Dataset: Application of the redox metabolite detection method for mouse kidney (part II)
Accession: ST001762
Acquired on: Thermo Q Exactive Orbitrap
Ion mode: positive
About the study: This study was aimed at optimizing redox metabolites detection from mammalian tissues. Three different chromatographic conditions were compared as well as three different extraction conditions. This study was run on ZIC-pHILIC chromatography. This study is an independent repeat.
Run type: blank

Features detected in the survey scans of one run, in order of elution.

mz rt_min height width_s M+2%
268.104 10.59 3.1e4 13 -
170.925 10.59 2.1e4 11 -
125.107 10.59 2.1e4 9 -
283.165 10.59 1.9e4 11 -
115.095 10.62 3.3e4 22 -
166.097 10.62 3.2e4 39 -
240.918 10.62 2.7e4 24 -
405.300 10.62 2.4e4 9 -
165.113 10.62 2.2e4 9 -
332.005 10.66 3.1e4 9 -
290.268 10.66 2.9e4 13 -
465.376 10.66 2.9e4 15 -
189.123 10.66 2.7e4 17 -
476.198 10.66 2.5e4 13 -
438.379 10.69 3.4e4 20 -
189.148 10.69 3.0e4 17 -
224.164 10.69 2.2e4 9 -
448.290 10.73 3.1e4 37 -
142.086 10.73 2.3e4 9 -
229.235 10.77 3.0e4 9 -
414.849 10.77 2.5e4 15 -
482.405 10.77 2.4e4 13 -
332.005 10.80 3.3e4 9 -
456.845 10.80 2.8e4 17 -
220.177 10.80 2.8e4 9 -
209.165 10.80 2.7e4 13 -
375.937 10.80 2.5e4 24 -
203.143 10.80 2.4e4 17 -
124.041 10.80 2.3e4 9 -
112.112 10.80 2.2e4 9 -
116.071 10.84 3.3e4 11 -
404.859 10.84 3.1e4 11 -
391.960 10.84 3.0e4 11 -
280.104 10.84 2.9e4 20 -
187.144 10.84 2.8e4 13 -
418.859 10.84 2.8e4 13 -
403.305 10.84 2.8e4 11 -
102.091 10.84 2.7e4 44 -
612.182 10.84 2.7e4 22 -
100.039 10.84 2.7e4 13 -
